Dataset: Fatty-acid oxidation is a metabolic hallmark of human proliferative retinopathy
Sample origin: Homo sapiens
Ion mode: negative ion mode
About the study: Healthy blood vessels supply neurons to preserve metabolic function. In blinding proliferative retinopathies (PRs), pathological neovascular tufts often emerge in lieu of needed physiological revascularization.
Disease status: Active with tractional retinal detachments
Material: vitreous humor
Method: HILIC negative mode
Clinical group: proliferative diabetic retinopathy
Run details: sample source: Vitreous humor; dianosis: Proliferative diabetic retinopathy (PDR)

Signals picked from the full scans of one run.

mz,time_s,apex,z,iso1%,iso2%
89.024,350,2.8e6,-,-,-
87.009,352,2.2e6,-,-,-
89.024,352,2.6e6,-,-,-
89.024,355,2.7e6,-,-,-
89.024,356,2.6e6,-,-,-
397.172,357,2.7e6,-,-,-
89.024,361,2.7e6,-,-,-
353.146,365,2.9e6,-,-,-
239.017,370,2.9e6,1,7,10
89.024,370,2.5e6,-,-,-
175.043,376,2.5e7,-,-,-
94.981,377,5.9e6,-,-,-
89.024,377,2.3e6,-,-,-
89.024,379,2.1e6,-,-,-
89.024,380,2.3e6,-,-,-
89.024,383,2.1e6,-,-,-
89.024,387,2.1e6,-,-,-
173.958,393,2.3e6,-,-,-
89.024,394,2.1e6,-,-,-
94.981,397,6.3e6,-,-,-
94.981,400,6.5e6,-,-,-
89.024,400,2.1e6,-,-,-
89.024,404,2.2e6,-,-,-
199.969,406,4.9e6,1,4,9
89.024,413,2.1e6,-,-,-
89.024,417,2.1e6,-,-,-
89.024,421,2.1e6,-,-,-
155.002,425,2.2e6,-,-,-
174.041,425,9.7e6,-,-,-
175.043,426,2.4e7,-,-,-
161.046,426,5.2e6,1,7,-
94.981,427,7.5e6,-,-,-
94.981,428,7.0e6,-,-,-
131.035,429,2.3e6,1,7,-
131.035,430,2.5e6,-,-,-
155.002,432,2.1e6,-,-,-
73.029,434,2.4e6,1,4,-
117.019,435,2.5e7,1,5,1
89.024,435,2.1e6,-,-,-
89.024,438,2.1e6,-,-,-
133.014,438,2.5e7,1,4,1
115.004,439,4.9e6,-,-,-
89.024,439,2.2e6,-,-,-
155.002,440,2.1e6,-,-,-
147.030,441,7.7e6,1,5,1
99.045,442,1.3e7,1,6,1
94.981,442,6.9e6,-,-,-
325.097,445,2.2e6,1,12,4
94.981,445,7.8e6,-,-,-
175.043,446,2.2e7,-,-,-
87.045,448,4.3e6,-,-,-
103.004,450,2.3e6,1,4,-
87.045,450,6.9e6,1,5,-
94.981,450,6.6e6,-,-,-
131.035,450,2.6e6,1,7,-
117.019,450,2.5e6,-,-,-
103.004,451,2.1e6,-,-,-
117.019,452,2.1e6,1,6,-
155.002,453,2.3e6,-,-,-
94.981,455,7.7e6,-,-,-
155.002,455,2.1e6,-,-,-
94.981,459,7.3e6,-,-,-
175.043,462,2.3e7,-,-,-
94.981,462,7.5e6,-,-,-
232.925,463,4.2e6,-,-,-
96.960,463,3.7e6,-,-,-
96.960,464,1.2e7,-,-,-
172.958,465,3.6e7,1,0,-
96.960,465,2.7e7,-,-,-
154.947,465,6.2e6,-,-,-
173.958,465,3.5e6,-,-,-
76.970,466,2.3e6,-,-,-
94.981,466,9.6e6,-,-,-
88.988,466,4.7e6,-,-,-
96.960,466,4.5e7,-,-,-
98.956,467,3.8e6,-,-,-
171.066,467,2.2e6,1,9,-
96.960,467,9.8e7,-,-,-
165.040,467,6.9e6,1,6,1
209.030,467,4.6e6,1,8,2
96.960,468,1.1e8,1,0,5
174.937,468,3.7e7,1,0,7
88.988,468,2.2e7,-,-,-
252.915,468,9.4e6,-,-,-
194.928,468,3.6e6,-,-,-
291.021,468,2.6e6,1,5,7
175.937,468,2.2e6,-,-,-
96.960,469,9.1e7,1,0,-
88.988,469,2.7e7,1,2,1
122.025,469,5.6e6,1,7,-
166.015,470,6.5e6,1,8,-
94.981,471,8.3e6,-,-,-
193.054,475,4.8e6,1,7,1
175.043,476,2.4e7,1,6,4
186.974,476,2.2e6,-,-,-
254.982,478,3.5e6,1,7,4
94.981,479,8.0e6,-,-,-
94.981,480,8.3e6,-,-,-
94.981,485,8.5e6,-,-,-
94.981,490,8.6e6,-,-,-
121.030,491,2.4e6,-,-,-
165.019,492,4.9e6,-,-,-
94.981,493,8.1e6,-,-,-
94.981,498,8.4e6,-,-,-
175.043,500,2.1e7,-,-,-
94.981,505,8.5e6,-,-,-
175.043,509,2.0e7,-,-,-
96.970,509,3.3e6,-,-,-
174.955,509,3.0e6,-,-,-
94.981,509,9.0e6,-,-,-
76.970,509,2.1e6,-,-,-
94.981,510,7.5e6,-,-,-
96.970,511,9.6e6,-,-,-
78.959,511,4.4e6,-,-,-
78.959,514,7.1e6,-,-,-
174.947,515,8.9e6,-,-,-
96.970,515,2.0e7,1,0,1
96.970,518,1.8e7,-,-,-
78.959,519,5.7e6,-,-,-
94.981,520,9.2e6,-,-,-
175.043,521,1.4e7,-,-,-
174.955,522,2.8e6,-,-,-
175.043,523,1.5e7,-,-,-
96.970,523,1.2e7,-,-,-
96.970,523,1.3e7,-,-,-
78.959,525,3.9e6,-,-,-
94.981,525,9.0e6,-,-,-
76.970,525,2.2e6,-,-,-
78.959,527,3.5e6,-,-,-
174.955,527,3.3e6,-,-,-
175.043,528,1.7e7,-,-,-
94.981,528,9.7e6,-,-,-
175.043,530,1.7e7,-,-,-
94.981,531,9.1e6,-,-,-
175.043,534,1.8e7,-,-,-
96.970,535,6.7e6,-,-,-
141.017,535,6.6e6,1,4,-
76.970,535,2.1e6,-,-,-
94.981,535,9.7e6,-,-,-
96.970,536,5.8e6,-,-,-
194.906,537,4.2e6,-,-,-
116.929,539,2.4e6,-,-,-
96.970,540,5.2e6,-,-,-
76.970,541,2.2e6,-,-,-
174.955,541,3.4e6,-,-,-
76.970,542,2.1e6,-,-,-
96.970,544,4.2e6,-,-,-
174.955,544,3.5e6,-,-,-
94.981,544,9.2e6,-,-,-
94.981,546,9.5e6,-,-,-
96.970,546,3.8e6,1,0,-
76.970,546,2.0e6,-,-,-
175.043,547,1.8e7,-,-,-
154.947,547,8.3e6,-,-,-
76.970,547,2.1e6,-,-,-
94.981,549,8.8e6,-,-,-
175.043,551,1.7e7,-,-,-
76.970,551,2.0e6,-,-,-
94.981,552,9.3e6,-,-,-
174.955,552,3.6e6,-,-,-
175.043,555,1.8e7,-,-,-
141.017,556,5.7e6,-,-,-
155.002,556,3.1e6,-,-,-
96.970,558,2.6e6,-,-,-
175.043,559,1.7e7,-,-,-
94.981,559,9.4e6,-,-,-
141.017,559,5.7e6,1,5,-
172.958,559,5.2e7,-,-,-
173.958,560,5.3e6,-,-,-
94.981,560,9.4e6,-,-,-
96.970,560,2.6e6,-,-,-
96.970,563,2.3e6,-,-,-
232.979,564,2.0e6,-,-,-
94.981,564,9.3e6,-,-,-
96.970,566,2.1e6,-,-,-
154.947,567,8.5e6,-,-,-
174.955,567,3.4e6,-,-,-
232.925,567,9.6e6,-,-,-
292.892,567,2.1e6,-,-,-
94.981,569,9.6e6,-,-,-
205.035,569,4.8e6,1,7,-
129.019,569,2.2e6,-,-,-
191.010,570,2.3e6,-,-,-
112.012,571,2.6e6,-,-,-
141.017,572,3.9e6,-,-,-
191.011,573,3.6e6,1,7,-
85.029,573,2.9e6,1,6,-
192.023,573,3.7e7,-,-,-
217.003,574,3.2e6,-,-,-
111.009,574,5.9e7,1,6,-
87.009,574,7.8e6,-,-,-
191.020,575,5.5e8,-,-,-
173.009,575,1.1e7,-,-,-
193.024,575,8.1e6,1,8,-
129.019,575,7.0e6,-,-,-
141.017,575,4.2e6,-,-,-
85.029,575,3.2e6,-,-,-
147.030,575,2.3e6,-,-,-
141.017,577,4.1e6,-,-,-
147.030,577,3.1e6,1,7,-
191.027,577,2.7e6,-,-,-
191.016,577,9.3e6,-,-,-
191.012,577,3.9e6,-,-,-
94.981,580,6.5e6,-,-,-
141.017,580,4.8e6,-,-,-
191.013,581,3.3e6,-,-,-
141.017,583,4.6e6,-,-,-
141.017,584,4.6e6,-,-,-
94.981,588,9.5e6,-,-,-
85.029,590,4.5e6,-,-,-
155.002,590,3.3e6,1,3,-
175.043,591,1.2e7,-,-,-
141.017,591,4.6e6,-,-,-
173.958,591,5.2e6,-,-,-
173.009,593,2.4e7,-,-,-
129.019,593,2.2e7,1,6,1
85.029,593,9.2e6,-,-,-
141.017,595,4.5e6,-,-,-
175.043,598,1.2e7,-,-,-
155.002,598,3.2e6,1,3,-
310.036,600,2.6e6,-,-,-
175.043,600,1.3e7,-,-,-
94.981,600,8.7e6,-,-,-
155.002,602,3.2e6,-,-,-
141.017,603,4.1e6,-,-,-
94.981,609,8.5e6,-,-,-
141.017,609,4.4e6,-,-,-
94.981,615,8.2e6,-,-,-
175.043,616,1.3e7,-,-,-
141.017,616,4.0e6,-,-,-
94.981,620,8.0e6,-,-,-
141.017,623,3.9e6,-,-,-
154.947,623,9.4e6,-,-,-
94.981,627,8.3e6,-,-,-
141.017,629,3.5e6,-,-,-
141.017,631,3.5e6,-,-,-
94.981,634,8.4e6,-,-,-
141.017,634,3.5e6,-,-,-
94.981,640,8.3e6,-,-,-
343.046,642,3.4e6,-,-,-
141.017,645,3.5e6,-,-,-
94.981,647,8.7e6,-,-,-
94.981,653,7.9e6,-,-,-
141.017,653,3.3e6,-,-,-
94.981,654,8.2e6,-,-,-
94.981,656,8.0e6,-,-,-
94.981,657,8.3e6,-,-,-
141.017,662,3.1e6,-,-,-
172.958,662,6.3e7,-,-,-
232.925,662,1.6e7,-,-,-
173.958,662,6.3e6,-,-,-
174.955,662,4.4e6,-,-,-
233.924,662,2.4e6,1,12,3
292.946,662,2.4e6,-,-,-
141.017,668,3.0e6,-,-,-
94.981,669,8.1e6,-,-,-
94.981,671,7.9e6,-,-,-
141.017,672,2.8e6,-,-,-
94.981,673,8.5e6,-,-,-
141.017,673,2.9e6,-,-,-
141.017,675,2.8e6,-,-,-
94.981,677,7.9e6,-,-,-
232.979,680,2.7e6,-,-,-
94.981,680,8.2e6,-,-,-
141.017,680,2.9e6,-,-,-
94.981,682,8.7e6,-,-,-
141.017,682,2.9e6,-,-,-
141.017,683,2.8e6,-,-,-
94.981,686,8.2e6,-,-,-
141.017,689,2.6e6,-,-,-
94.981,690,8.3e6,-,-,-
94.981,692,7.7e6,-,-,-
141.017,693,2.6e6,-,-,-
94.981,693,8.0e6,-,-,-
94.981,696,8.3e6,-,-,-
141.017,696,2.6e6,-,-,-
141.017,697,2.4e6,-,-,-
141.017,698,2.6e6,-,-,-
141.017,700,2.5e6,-,-,-
94.981,701,8.2e6,-,-,-
141.017,702,2.7e6,-,-,-
94.981,702,7.2e6,-,-,-
141.017,703,2.6e6,-,-,-
94.981,704,7.4e6,-,-,-
175.043,706,7.3e6,-,-,-
94.981,712,8.0e6,-,-,-
141.017,714,2.5e6,-,-,-
94.981,715,7.5e6,-,-,-
141.017,718,2.4e6,-,-,-
94.981,720,8.0e6,-,-,-
141.017,722,2.3e6,-,-,-
141.017,723,2.2e6,-,-,-
94.981,727,8.2e6,-,-,-
141.017,727,2.2e6,-,-,-
175.043,731,6.8e6,-,-,-
141.017,731,2.3e6,-,-,-
292.892,733,6.1e6,-,-,-
94.981,738,7.9e6,-,-,-
141.017,745,2.2e6,-,-,-
175.043,747,7.3e6,-,-,-
310.902,747,5.6e6,-,-,-
141.017,747,2.2e6,-,-,-
141.017,749,2.1e6,-,-,-
94.981,751,7.8e6,-,-,-
94.981,752,8.4e6,-,-,-
94.981,758,7.8e6,-,-,-
370.869,758,3.1e6,-,-,-
141.017,758,2.3e6,-,-,-
94.981,761,7.4e6,-,-,-
120.022,765,1.6e7,1,1,-
142.017,765,8.8e6,1,1,-
164.012,765,7.8e6,2,18,-
329.030,765,4.2e6,1,18,2
120.523,765,2.4e6,-,-,-
94.981,766,7.6e6,-,-,-
94.981,769,7.9e6,-,-,-
141.017,770,2.1e6,-,-,-
94.981,775,7.5e6,-,-,-
94.981,781,7.9e6,-,-,-
175.043,782,6.3e6,-,-,-
94.981,783,7.4e6,1,0,-
94.981,788,7.8e6,-,-,-
94.981,789,7.8e6,-,-,-
94.981,790,7.6e6,-,-,-
94.981,796,7.6e6,-,-,-
175.043,796,7.2e6,-,-,-
94.981,801,7.3e6,-,-,-
94.981,805,7.6e6,-,-,-
94.981,812,8.0e6,-,-,-
94.981,816,7.8e6,-,-,-
175.043,823,7.2e6,-,-,-
94.981,825,7.6e6,-,-,-
94.981,827,7.9e6,-,-,-
94.981,832,9.7e6,1,0,-
175.043,832,1.2e7,-,-,-
155.002,836,4.2e6,-,-,-
94.981,836,9.8e6,1,0,-
94.981,837,9.3e6,1,0,4
175.043,842,1.6e7,-,-,-
94.981,844,9.0e6,-,-,-
94.981,847,9.7e6,-,-,-
94.981,854,8.1e6,-,-,-
94.981,856,7.8e6,-,-,-
94.981,859,6.8e6,-,-,-
89.024,859,2.0e6,-,-,-
94.981,860,6.9e6,-,-,-
94.981,862,7.0e6,-,-,-
89.024,869,2.2e6,-,-,-
89.024,871,2.2e6,-,-,-
89.024,873,2.1e6,-,-,-
89.024,875,2.2e6,-,-,-
89.024,879,2.2e6,-,-,-
141.017,879,2.1e6,-,-,-
175.043,880,2.1e7,-,-,-
89.024,881,2.5e6,-,-,-
89.024,884,3.3e6,-,-,-
255.233,884,3.6e6,1,19,-
89.024,888,4.1e6,-,-,-
248.973,891,1.0e7,1,2,-
175.043,899,2.1e7,-,-,-
141.017,899,2.1e6,-,-,-
89.024,905,2.1e6,-,-,-
175.043,907,2.2e7,-,-,-
175.043,907,2.3e7,-,-,-
94.981,911,5.7e6,-,-,-
94.981,918,7.2e6,-,-,-
76.970,918,2.5e6,-,-,-
76.970,925,2.9e6,-,-,-
76.970,927,3.1e6,-,-,-
94.981,927,7.7e6,-,-,-
76.970,930,3.4e6,-,-,-
175.043,931,2.9e7,-,-,-
108.996,932,9.6e6,-,-,-
90.986,934,2.1e6,-,-,-
94.981,935,7.3e6,-,-,-
76.970,937,3.5e6,-,-,-
175.043,939,2.9e7,-,-,-
76.970,942,3.7e6,-,-,-
76.970,942,3.8e6,-,-,-
94.981,944,7.3e6,-,-,-
76.970,944,3.9e6,-,-,-
123.012,947,3.5e6,-,-,-
76.970,948,3.9e6,-,-,-
175.043,952,2.9e7,-,-,-
94.981,952,7.4e6,-,-,-
76.970,952,4.1e6,-,-,-
123.012,952,3.8e6,-,-,-
175.043,953,2.9e7,-,-,-
168.963,954,2.1e6,-,-,-
175.043,956,2.8e7,-,-,-
168.963,956,2.1e6,-,-,-
76.970,956,4.2e6,-,-,-
76.970,959,4.0e6,-,-,-
